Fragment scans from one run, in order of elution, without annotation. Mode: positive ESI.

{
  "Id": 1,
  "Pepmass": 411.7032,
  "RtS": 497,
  "mz": [100.1114, 114.0908, 129.1004, 221.1095, 290.1379, 299.1437, 303.1396, 312.1455, 313.1393, 330.1654, 339.1706, 339.6700, 361.6836, 362.1736, 362.6750, 363.1798, 380.1272, 411.7061],
  "intensity": [8, 5, 8, 5, 15, 8, 13, 6, 8, 5, 31, 7, 4, 100, 32, 8, 5, 36]
}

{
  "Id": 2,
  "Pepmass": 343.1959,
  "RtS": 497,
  "mz": [95.0854, 100.1118, 114.0910, 129.0995, 134.9542, 137.0232, 137.1349, 142.0858, 148.1110, 170.1459, 177.1531, 178.0489, 240.2321, 241.1822, 241.2343, 253.1915, 282.2065, 340.7776],
  "intensity": [8, 8, 17, 9, 15, 13, 6, 16, 8, 23, 11, 7, 100, 8, 16, 7, 8, 11]
}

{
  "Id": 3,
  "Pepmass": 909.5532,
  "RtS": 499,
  "mz": [99.0787, 117.0899, 124.0800, 133.0852, 144.0761, 146.0943, 155.0960, 166.0893, 175.1333, 177.1114, 221.1372, 484.3754, 747.3985, 832.4531, 846.4678, 846.5833, 847.4699, 848.4723],
  "intensity": [6, 10, 17, 32, 7, 5, 4, 5, 4, 13, 5, 5, 4, 4, 100, 6, 52, 13]
}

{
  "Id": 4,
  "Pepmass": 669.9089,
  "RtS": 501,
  "mz": [102.0665, 117.0901, 124.0798, 133.0852, 144.0762, 146.0928, 155.0987, 166.0904, 168.1068, 177.1120, 188.1032, 210.1162, 221.1396, 253.1552, 271.1649, 329.1822, 370.2334, 483.3172],
  "intensity": [45, 18, 45, 100, 21, 34, 25, 26, 15, 51, 15, 13, 17, 21, 16, 23, 31, 20]
}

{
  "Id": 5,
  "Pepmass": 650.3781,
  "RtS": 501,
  "mz": [99.0792, 102.0663, 117.0902, 124.0798, 133.0853, 144.0765, 146.0930, 155.0983, 166.0901, 168.1069, 177.1121, 188.1029, 190.1194, 199.1247, 210.1158, 221.1383, 232.1294, 254.1416],
  "intensity": [11, 48, 19, 54, 100, 19, 35, 23, 17, 16, 52, 13, 9, 11, 11, 17, 12, 8]
}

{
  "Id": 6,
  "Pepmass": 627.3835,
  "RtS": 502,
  "mz": [99.0790, 102.0664, 117.0899, 124.0799, 133.0852, 134.0885, 144.0759, 146.0931, 155.0985, 166.0899, 168.1067, 177.1119, 188.1026, 190.1197, 199.1251, 210.1156, 221.1384, 232.1303],
  "intensity": [8, 56, 12, 58, 100, 7, 19, 34, 25, 16, 19, 54, 13, 10, 14, 8, 16, 6]
}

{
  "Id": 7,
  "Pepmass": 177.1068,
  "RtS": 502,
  "mz": [101.0023, 103.0541, 115.0537, 116.0495, 117.0561, 128.0614, 129.0656, 130.0643, 131.0703, 133.0435, 143.0704, 144.0437, 144.0714, 145.0497, 149.0212, 159.0677, 160.0743, 174.0915],
  "intensity": [7, 7, 16, 29, 4, 7, 5, 70, 8, 5, 4, 100, 6, 5, 7, 59, 7, 8]
}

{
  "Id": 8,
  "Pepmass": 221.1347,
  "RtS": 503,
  "mz": [95.0711, 98.0045, 99.9669, 102.9323, 103.0067, 121.0280, 124.0023, 134.9546, 136.0513, 138.1301, 143.0725, 149.0216, 150.0261, 158.0941, 162.9459, 178.9454, 198.1532, 219.0824],
  "intensity": [10, 11, 13, 14, 11, 55, 11, 31, 14, 13, 14, 100, 12, 10, 17, 14, 18, 10]
}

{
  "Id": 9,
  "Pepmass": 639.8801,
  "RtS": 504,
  "mz": [102.0665, 117.0905, 124.0798, 129.1013, 133.0855, 134.0883, 144.0766, 146.0933, 154.0859, 155.0984, 166.0903, 168.1071, 177.1122, 211.1073, 221.1386, 232.1287, 300.1921, 328.1858],
  "intensity": [56, 10, 56, 11, 100, 7, 21, 23, 8, 13, 14, 9, 33, 10, 9, 7, 9, 18]
}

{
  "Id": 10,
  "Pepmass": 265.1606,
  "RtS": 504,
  "mz": [95.0842, 96.0794, 100.0370, 107.0842, 109.1006, 116.0604, 120.0795, 134.9532, 135.0303, 136.9310, 139.1311, 147.9350, 152.0698, 186.0346, 189.0019, 222.0582, 226.1557, 263.0838],
  "intensity": [53, 17, 24, 33, 31, 19, 25, 18, 20, 29, 22, 19, 100, 19, 21, 19, 21, 18]
}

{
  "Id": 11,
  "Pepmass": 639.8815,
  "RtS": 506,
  "mz": [102.0663, 117.0899, 124.0799, 129.1016, 133.0852, 144.0762, 146.0934, 155.0988, 166.0902, 168.1068, 177.1119, 211.1083, 221.1383, 300.1917, 328.1866, 329.1858, 441.2707, 554.3436],
  "intensity": [51, 13, 59, 17, 100, 16, 36, 23, 18, 17, 53, 16, 15, 32, 74, 20, 36, 20]
}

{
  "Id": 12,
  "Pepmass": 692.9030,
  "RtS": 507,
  "mz": [99.0794, 102.0663, 117.0897, 124.0798, 133.0852, 144.0766, 146.0932, 155.0985, 166.0904, 168.1070, 177.1123, 188.1035, 199.1248, 210.1163, 221.1388, 267.1711, 384.2487, 515.2886],
  "intensity": [11, 38, 18, 61, 100, 16, 32, 26, 15, 17, 59, 19, 11, 11, 29, 17, 18, 11]
}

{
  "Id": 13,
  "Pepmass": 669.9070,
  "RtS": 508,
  "mz": [102.0665, 124.0798, 129.1022, 133.0854, 144.0766, 146.0936, 155.0988, 166.0895, 177.1124, 187.1081, 188.1040, 201.1239, 239.1387, 328.2211, 329.1818, 343.1976, 356.2162, 370.2343],
  "intensity": [61, 50, 20, 100, 23, 28, 16, 17, 28, 22, 15, 19, 16, 14, 33, 15, 22, 24]
}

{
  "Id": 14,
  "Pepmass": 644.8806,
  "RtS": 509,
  "mz": [99.0792, 102.0664, 113.0583, 115.0741, 117.0901, 124.0796, 131.0687, 133.0854, 144.0758, 146.0932, 155.0988, 166.0901, 168.1070, 177.1120, 188.1040, 199.1253, 210.1155, 221.1386],
  "intensity": [10, 52, 5, 8, 14, 49, 8, 100, 22, 23, 13, 13, 10, 35, 8, 5, 7, 10]
}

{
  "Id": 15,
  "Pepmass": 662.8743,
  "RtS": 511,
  "mz": [99.0794, 102.0662, 124.0797, 129.1016, 133.0854, 144.0770, 146.0933, 155.0986, 172.1331, 177.1121, 200.1281, 221.1382, 239.1389, 328.2232, 356.2178, 357.2200, 487.2582, 563.3213],
  "intensity": [20, 43, 50, 30, 100, 21, 33, 24, 25, 59, 35, 22, 38, 41, 84, 19, 31, 28]
}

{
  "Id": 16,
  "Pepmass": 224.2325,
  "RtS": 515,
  "mz": [101.0047, 107.0821, 117.9321, 118.0654, 120.0031, 121.0409, 127.0482, 134.9549, 143.0725, 149.0229, 149.0729, 152.9611, 154.0894, 166.9579, 180.0798, 182.0779, 211.0304, 224.2309],
  "intensity": [10, 8, 13, 15, 12, 9, 8, 14, 19, 100, 13, 9, 9, 11, 10, 12, 10, 10]
}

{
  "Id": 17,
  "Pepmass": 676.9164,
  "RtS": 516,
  "mz": [102.0663, 117.0900, 124.0798, 133.0853, 144.0760, 146.0930, 155.0986, 166.0903, 168.1069, 177.1122, 188.1033, 199.1247, 221.1381, 253.1539, 329.1821, 370.2336, 384.2492, 483.3171],
  "intensity": [44, 18, 56, 100, 22, 32, 19, 20, 16, 54, 16, 14, 22, 15, 17, 25, 14, 14]
}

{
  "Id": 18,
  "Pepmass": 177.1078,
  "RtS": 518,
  "mz": [97.0632, 101.0022, 103.0521, 115.0520, 116.0483, 117.0562, 120.0421, 128.0613, 130.0645, 131.0693, 132.0411, 132.0791, 144.0443, 145.0467, 149.0245, 158.0598, 159.0677, 174.0903],
  "intensity": [5, 10, 6, 4, 19, 5, 7, 6, 53, 11, 4, 4, 100, 6, 4, 7, 34, 7]
}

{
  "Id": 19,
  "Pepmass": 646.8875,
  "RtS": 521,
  "mz": [102.0664, 117.0904, 124.0801, 131.0691, 133.0855, 144.0761, 146.0934, 155.0989, 166.0902, 168.1060, 177.1121, 188.1037, 199.1249, 210.1163, 221.1378, 225.1234, 243.1343, 342.2019],
  "intensity": [43, 18, 52, 8, 100, 17, 31, 23, 17, 20, 51, 9, 11, 9, 17, 11, 9, 16]
}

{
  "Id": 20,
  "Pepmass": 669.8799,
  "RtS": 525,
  "mz": [99.0793, 102.0663, 113.0589, 115.0747, 117.0899, 124.0800, 133.0854, 144.0764, 146.0935, 155.0985, 157.1228, 166.0903, 168.1077, 177.1121, 188.1049, 210.1170, 221.1384, 253.1537],
  "intensity": [15, 54, 6, 9, 17, 47, 100, 20, 24, 17, 9, 21, 12, 38, 11, 6, 8, 9]
}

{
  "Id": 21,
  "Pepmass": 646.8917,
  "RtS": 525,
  "mz": [99.0793, 102.0664, 115.0753, 117.0900, 124.0798, 133.0852, 144.0766, 146.0928, 155.0981, 157.1219, 166.0901, 168.1069, 177.1120, 188.1036, 210.1163, 221.1387, 225.1235, 342.2019],
  "intensity": [13, 60, 9, 19, 53, 100, 20, 25, 12, 8, 18, 11, 39, 13, 8, 12, 9, 9]
}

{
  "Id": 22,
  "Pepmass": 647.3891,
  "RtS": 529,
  "mz": [99.0793, 102.0664, 115.0742, 117.0900, 124.0800, 131.0694, 133.0854, 134.0891, 144.0765, 146.0932, 155.0986, 157.1219, 166.0899, 168.1069, 177.1123, 188.1028, 190.1202, 221.1375],
  "intensity": [10, 60, 7, 16, 57, 6, 100, 5, 22, 30, 17, 6, 13, 10, 38, 9, 5, 6]
}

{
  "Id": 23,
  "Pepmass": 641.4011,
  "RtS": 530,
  "mz": [99.0794, 102.0663, 117.0904, 124.0799, 133.0854, 144.0762, 146.0933, 155.0986, 166.0901, 168.1070, 177.1124, 188.1034, 190.1200, 199.1255, 210.1168, 221.1384, 265.1646, 637.5499],
  "intensity": [9, 52, 15, 59, 100, 19, 40, 22, 14, 19, 49, 14, 11, 15, 8, 20, 8, 14]
}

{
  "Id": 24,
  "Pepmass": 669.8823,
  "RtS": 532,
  "mz": [102.0662, 124.0801, 133.0852, 143.1175, 177.1123, 182.1176, 200.1279, 253.1548, 254.1576, 271.1654, 329.1820, 342.2388, 370.2339, 371.2368, 501.2737, 570.3286, 570.8309, 669.8881],
  "intensity": [16, 15, 28, 15, 18, 14, 17, 87, 11, 50, 16, 32, 100, 21, 31, 25, 12, 16]
}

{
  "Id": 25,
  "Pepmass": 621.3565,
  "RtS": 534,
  "mz": [102.0662, 117.0900, 124.0800, 133.0851, 144.0763, 146.0936, 155.0992, 166.0904, 168.1071, 177.1130, 188.1040, 199.1257, 221.1387, 253.1546, 265.1642, 271.1664, 370.2354, 617.8467],
  "intensity": [57, 19, 75, 100, 24, 44, 17, 17, 22, 50, 15, 12, 18, 23, 12, 11, 23, 11]
}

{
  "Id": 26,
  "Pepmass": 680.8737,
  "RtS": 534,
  "mz": [102.0664, 117.0903, 124.0796, 133.0854, 144.0763, 146.0936, 155.0987, 177.1123, 221.1391, 253.1541, 267.1709, 271.1661, 342.2394, 343.1977, 370.2347, 384.2487, 497.3328, 680.8760],
  "intensity": [50, 24, 43, 100, 19, 41, 28, 47, 19, 48, 24, 20, 20, 20, 56, 39, 21, 37]
}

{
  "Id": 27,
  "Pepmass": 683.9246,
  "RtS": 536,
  "mz": [102.0661, 117.0900, 124.0799, 133.0853, 146.0935, 155.0987, 166.0901, 168.1069, 177.1120, 200.1270, 221.1382, 253.1542, 267.1708, 343.1985, 370.2352, 384.2495, 680.8797, 681.3806],
  "intensity": [51, 33, 52, 100, 33, 20, 23, 21, 56, 14, 23, 19, 14, 18, 23, 21, 20, 18]
}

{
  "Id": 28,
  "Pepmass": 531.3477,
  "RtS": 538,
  "mz": [102.0668, 124.0801, 129.1018, 133.0852, 144.0766, 146.0936, 147.1124, 155.0987, 166.0912, 168.1072, 177.1123, 188.1043, 199.1263, 221.1377, 294.1826, 382.7377, 522.3477, 531.3530],
  "intensity": [32, 21, 20, 36, 6, 14, 9, 12, 7, 8, 24, 5, 5, 7, 7, 7, 5, 100]
}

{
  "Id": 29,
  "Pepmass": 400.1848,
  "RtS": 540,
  "mz": [95.0840, 100.1103, 109.1003, 156.1020, 166.0526, 322.2413, 322.2854, 325.6502, 327.6525, 328.1567, 336.6563, 337.1593, 340.2498, 350.6543, 356.1224, 377.6952, 386.1894, 400.1898],
  "intensity": [16, 22, 17, 11, 47, 27, 13, 17, 35, 14, 13, 13, 14, 58, 19, 13, 14, 100]
}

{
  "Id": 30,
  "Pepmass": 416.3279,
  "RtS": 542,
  "mz": [107.0845, 111.0431, 119.0848, 120.0881, 133.0645, 135.0800, 414.2286],
  "intensity": [7, 1, 100, 10, 2, 10, 1]
}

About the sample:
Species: Photorhabdus or Xenorhabdus
Mass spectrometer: impact
Preparation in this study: Bacterial cultures grown in two media, extracted with methanol, analysed by LC-MS/MS on a Bruker impact qTOF.
Sample: extract: methanol; material: bacterial culture extract; method: Bruker impact qTOF LC-MS/MS
Data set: PhotoXeno Thai screen
